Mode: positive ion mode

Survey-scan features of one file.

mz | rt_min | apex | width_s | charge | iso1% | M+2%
127.073 | 3.56 | 2.3e1 | 3 | - | - | -
111.021 | 3.58 | 2.7e1 | 5 | - | - | -
1183.272 | 3.60 | 2.8e1 | 2 | - | - | -
338.549 | 3.60 | 2.4e1 | 3 | - | - | -
437.170 | 3.61 | 9.1e0 | 7 | - | - | -
579.129 | 3.62 | 6.6e1 | 3 | - | - | -
177.052 | 3.65 | 6.5e1 | 4 | - | - | -
436.171 | 3.65 | 4.2e1 | 6 | - | - | -
110.015 | 3.65 | 1.4e1 | 14 | - | - | -
130.154 | 3.65 | 1.1e1 | 6 | - | - | -
159.959 | 3.67 | 1.0e1 | 7 | - | - | -
128.952 | 3.69 | 3.9e1 | 9 | - | - | -
111.018 | 3.70 | 2.3e1 | 25 | - | - | -
186.953 | 3.71 | 3.3e1 | 5 | - | - | -
243.047 | 3.72 | 5.4e1 | 3 | - | - | -
743.197 | 3.72 | 5.2e1 | 3 | - | - | -
141.959 | 3.72 | 3.6e1 | 13 | - | - | -
406.169 | 3.72 | 3.3e1 | 5 | - | - | -
582.141 | 3.73 | 3.3e1 | 4 | - | - | -
158.008 | 3.73 | 1.2e1 | 4 | - | - | -
112.017 | 3.74 | 1.1e1 | 9 | - | - | -
186.957 | 3.75 | 3.3e1 | 15 | - | - | -
128.949 | 3.76 | 3.7e1 | 9 | - | - | -
114.967 | 3.76 | 1.0e1 | 4 | - | - | -
408.175 | 3.77 | 4.9e1 | 4 | - | - | -
743.196 | 3.77 | 2.2e1 | 3 | - | - | -
420.247 | 3.77 | 1.9e1 | 3 | - | - | -
924.123 | 3.79 | 2.1e1 | 4 | - | - | -
1246.163 | 3.79 | 1.4e1 | 2 | - | - | -
1796.334 | 3.80 | 3.8e1 | 4 | - | - | -
598.161 | 3.80 | 2.8e1 | 3 | - | - | -
565.138 | 3.80 | 1.9e1 | 2 | - | - | -
1763.423 | 3.80 | 1.3e1 | 3 | - | - | -
601.105 | 3.80 | 1.0e1 | 4 | - | - | -
608.602 | 3.81 | 5.0e1 | 5 | 2 | 78 | -
683.072 | 3.81 | 2.4e1 | 6 | - | - | -
1159.274 | 3.81 | 9.1e0 | 2 | - | - | -
600.112 | 3.81 | 2.4e1 | 4 | - | - | -
619.106 | 3.82 | 2.0e1 | 3 | - | - | -
727.200 | 3.83 | 3.8e1 | 2 | - | - | -
924.629 | 3.83 | 2.3e1 | 3 | - | - | -
635.557 | 3.85 | 8.6e0 | 5 | - | - | -
318.033 | 3.86 | 2.3e1 | 6 | - | - | -
339.054 | 3.86 | 1.9e1 | 5 | - | - | -
461.100 | 3.86 | 1.3e1 | 5 | - | - | -
584.613 | 3.86 | 4.2e1 | 3 | - | - | -
597.143 | 3.86 | 3.9e1 | 4 | - | - | -
583.989 | 3.86 | 3.3e1 | 3 | - | - | -
1742.453 | 3.86 | 2.7e1 | 3 | - | - | -
636.080 | 3.86 | 2.0e1 | 3 | - | - | -
339.545 | 3.86 | 1.4e1 | 3 | - | - | -
604.121 | 3.87 | 2.9e1 | 4 | - | - | -
349.144 | 3.87 | 8.6e0 | 4 | - | - | -
601.098 | 3.88 | 2.0e1 | 2 | 2 | 49 | -
548.136 | 3.89 | 3.4e1 | 2 | - | - | -
207.140 | 3.89 | 2.4e1 | 3 | - | - | -
588.130 | 3.89 | 2.1e1 | 2 | - | - | -
618.060 | 3.90 | 2.5e1 | 3 | - | - | -
599.606 | 3.90 | 2.0e1 | 3 | - | - | -
411.195 | 3.92 | 1.6e1 | 4 | - | - | -
669.066 | 3.92 | 1.9e1 | 3 | - | - | -
442.122 | 3.92 | 1.3e1 | 3 | - | - | -
1228.181 | 3.92 | 1.2e1 | 3 | - | - | -
611.734 | 3.93 | 4.2e1 | 3 | - | - | -
545.030 | 3.93 | 3.3e1 | 4 | - | - | -
448.094 | 3.93 | 1.9e1 | 4 | - | - | -
630.131 | 3.93 | 1.3e1 | 3 | - | - | -
502.012 | 3.93 | 1.0e1 | 3 | - | - | -
627.142 | 3.94 | 4.4e1 | 3 | - | - | -
668.060 | 3.94 | 1.9e1 | 4 | - | - | -
659.129 | 3.95 | 1.7e1 | 3 | - | - | -
112.012 | 3.96 | 1.1e1 | 6 | - | - | -
787.196 | 3.97 | 4.6e1 | 3 | - | - | -
728.201 | 3.98 | 3.2e1 | 4 | - | - | -
110.013 | 3.98 | 1.1e1 | 5 | - | - | -
291.171 | 3.99 | 2.5e1 | 3 | - | - | -
114.969 | 3.99 | 1.3e1 | 5 | - | - | -
186.954 | 4.00 | 3.4e1 | 4 | - | - | -
112.955 | 4.00 | 9.1e0 | 5 | - | - | -
583.149 | 4.01 | 2.2e1 | 6 | - | - | -
128.952 | 4.03 | 4.5e1 | 16 | - | - | -
169.976 | 4.03 | 1.1e1 | 9 | - | - | -
115.967 | 4.03 | 1.0e1 | 5 | - | - | -
652.796 | 4.03 | 5.2e1 | 3 | - | - | -
111.980 | 4.03 | 1.3e1 | 13 | - | - | -
653.307 | 4.04 | 4.1e1 | 3 | - | - | -
1184.213 | 4.06 | 5.9e1 | 3 | 1 | 80 | -
1152.276 | 4.06 | 3.7e1 | 3 | 1 | 81 | -
589.121 | 4.06 | 2.3e1 | 3 | - | - | -
901.142 | 4.06 | 1.6e1 | 2 | - | - | -
567.665 | 4.07 | 6.0e1 | 4 | - | - | -
595.157 | 4.07 | 4.6e1 | 5 | - | - | -
660.089 | 4.07 | 1.4e1 | 4 | - | - | -
564.145 | 4.07 | 1.2e1 | 5 | - | - | -
1187.174 | 4.07 | 1.1e1 | 4 | - | - | -
727.198 | 4.08 | 6.5e1 | 4 | - | - | -
728.216 | 4.08 | 2.9e1 | 2 | - | - | -
959.126 | 4.08 | 2.7e1 | 3 | - | - | -
434.014 | 4.09 | 6.1e1 | 4 | - | - | -
612.156 | 4.10 | 6.0e1 | 2 | - | - | -
293.074 | 4.10 | 2.7e1 | 3 | - | - | -
840.077 | 4.11 | 2.6e1 | 4 | - | - | -
1066.171 | 4.12 | 1.3e1 | 4 | - | - | -
431.100 | 4.14 | 4.7e1 | 4 | - | - | -
581.136 | 4.14 | 3.2e1 | 11 | - | - | -
757.209 | 4.14 | 1.9e1 | 4 | - | - | -
169.049 | 4.14 | 1.3e1 | 4 | - | - | -
186.955 | 4.14 | 3.5e1 | 7 | - | - | -
141.959 | 4.14 | 3.2e1 | 4 | - | - | -
158.004 | 4.14 | 1.3e1 | 6 | - | - | -
618.062 | 4.15 | 5.2e1 | 4 | - | - | -
806.175 | 4.15 | 5.1e1 | 3 | - | - | -
826.099 | 4.15 | 4.2e1 | 2 | - | - | -
795.166 | 4.15 | 3.1e1 | 4 | - | - | -
807.192 | 4.15 | 1.3e1 | 4 | - | - | -
772.182 | 4.16 | 5.7e1 | 3 | - | - | -
610.265 | 4.16 | 4.6e1 | 2 | - | - | -
695.623 | 4.16 | 3.0e1 | 3 | - | - | -
619.065 | 4.17 | 3.6e1 | 5 | - | - | -
1151.264 | 4.17 | 3.0e1 | 4 | - | - | -
664.064 | 4.18 | 5.1e1 | 6 | - | - | -
310.032 | 4.18 | 1.7e1 | 6 | - | - | -
592.602 | 4.18 | 1.5e1 | 4 | - | - | -
303.139 | 4.19 | 2.0e1 | 4 | - | - | -
1184.223 | 4.19 | 1.8e1 | 4 | - | - | -
331.052 | 4.19 | 1.0e1 | 4 | - | - | -
159.100 | 4.19 | 2.1e1 | 4 | - | - | -
169.974 | 4.19 | 9.7e0 | 6 | - | - | -
145.931 | 4.22 | 1.6e1 | 4 | - | - | -
611.152 | 4.24 | 5.3e1 | 7 | - | - | -
610.256 | 4.24 | 4.7e1 | 3 | - | - | -
157.999 | 4.24 | 1.6e1 | 6 | - | - | -
111.985 | 4.25 | 2.0e1 | 6 | - | - | -
114.972 | 4.25 | 1.2e1 | 8 | - | - | -
128.951 | 4.26 | 4.2e1 | 7 | - | - | -
186.959 | 4.26 | 3.1e1 | 4 | - | - | -
237.187 | 4.27 | 5.0e1 | 3 | - | - | -
112.014 | 4.27 | 1.4e1 | 12 | - | - | -
326.040 | 4.28 | 1.3e1 | 5 | - | - | -
529.044 | 4.29 | 4.3e1 | 4 | - | - | -
598.896 | 4.29 | 3.0e1 | 3 | - | - | -
648.576 | 4.29 | 2.1e1 | 4 | - | - | -
633.111 | 4.30 | 1.8e1 | 4 | - | - | -
599.162 | 4.30 | 3.2e1 | 5 | - | - | -
594.141 | 4.30 | 1.5e1 | 3 | - | - | -
1189.293 | 4.30 | 1.1e1 | 4 | - | - | -
435.215 | 4.31 | 1.2e1 | 6 | - | - | -
110.016 | 4.34 | 1.3e1 | 13 | - | - | -
112.016 | 4.37 | 1.2e1 | 4 | - | - | -
760.214 | 4.39 | 5.3e1 | 4 | - | - | -
130.966 | 4.39 | 4.6e1 | 23 | - | - | -
597.165 | 4.40 | 3.2e1 | 6 | - | - | -
337.053 | 4.40 | 1.8e1 | 3 | - | - | -
791.186 | 4.42 | 5.5e1 | 4 | - | - | -
1573.397 | 4.42 | 5.0e1 | 2 | - | - | -
111.984 | 4.42 | 1.3e1 | 8 | - | - | -
840.108 | 4.43 | 6.4e1 | 4 | - | - | -
801.173 | 4.43 | 5.7e1 | 4 | - | - | -
1302.242 | 4.43 | 5.5e1 | 2 | 1 | 102 | -
559.044 | 4.43 | 2.5e1 | 3 | - | - | -
821.220 | 4.43 | 9.1e0 | 5 | - | - | -
835.183 | 4.44 | 1.5e1 | 4 | - | - | -
115.962 | 4.44 | 1.3e1 | 5 | - | - | -
804.078 | 4.46 | 1.4e1 | 4 | - | - | -
145.927 | 4.46 | 1.2e1 | 4 | - | - | -
114.968 | 4.47 | 1.1e1 | 18 | - | - | -
117.934 | 4.47 | 9.0e0 | 6 | - | - | -
579.172 | 4.49 | 3.3e1 | 7 | - | - | -
186.956 | 4.50 | 3.7e1 | 12 | - | - | -
111.985 | 4.50 | 1.4e1 | 3 | - | - | -
159.967 | 4.50 | 1.2e1 | 4 | - | - | -
100.505 | 4.51 | 1.0e1 | 7 | - | - | -
678.055 | 4.52 | 9.1e0 | 3 | - | - | -
653.126 | 4.52 | 6.5e1 | 4 | - | - | -
159.962 | 4.53 | 1.2e1 | 2 | - | - | -
186.953 | 4.54 | 3.6e1 | 7 | - | - | -
279.173 | 4.56 | 4.0e1 | 3 | - | - | -
158.004 | 4.56 | 2.3e1 | 3 | - | - | -
100.508 | 4.57 | 9.9e0 | 7 | - | - | -
139.985 | 4.57 | 9.1e0 | 3 | - | - | -
130.965 | 4.58 | 5.3e1 | 11 | - | - | -
756.188 | 4.58 | 3.9e1 | 4 | - | - | -
773.181 | 4.58 | 1.1e1 | 5 | - | - | -
809.184 | 4.59 | 5.1e1 | 3 | - | - | -
841.117 | 4.59 | 3.9e1 | 3 | - | - | -
577.145 | 4.59 | 3.3e1 | 10 | - | - | -
761.226 | 4.59 | 2.6e1 | 3 | - | - | -
825.595 | 4.59 | 1.4e1 | 2 | - | - | -
801.174 | 4.60 | 2.7e1 | 2 | - | - | -
799.159 | 4.60 | 2.1e1 | 4 | - | - | -
112.015 | 4.62 | 1.2e1 | 8 | - | - | -
356.222 | 4.63 | 3.6e1 | 4 | - | - | -
163.127 | 4.63 | 3.0e1 | 3 | - | - | -
115.966 | 4.64 | 1.3e1 | 13 | - | - | -
340.080 | 4.65 | 3.1e1 | 3 | - | - | -
311.127 | 4.66 | 3.4e1 | 4 | - | - | -
111.981 | 4.66 | 1.7e1 | 6 | - | - | -
609.175 | 4.68 | 2.8e1 | 5 | - | - | -
145.929 | 4.68 | 1.3e1 | 6 | - | - | -
182.959 | 4.68 | 1.0e1 | 5 | - | - | -
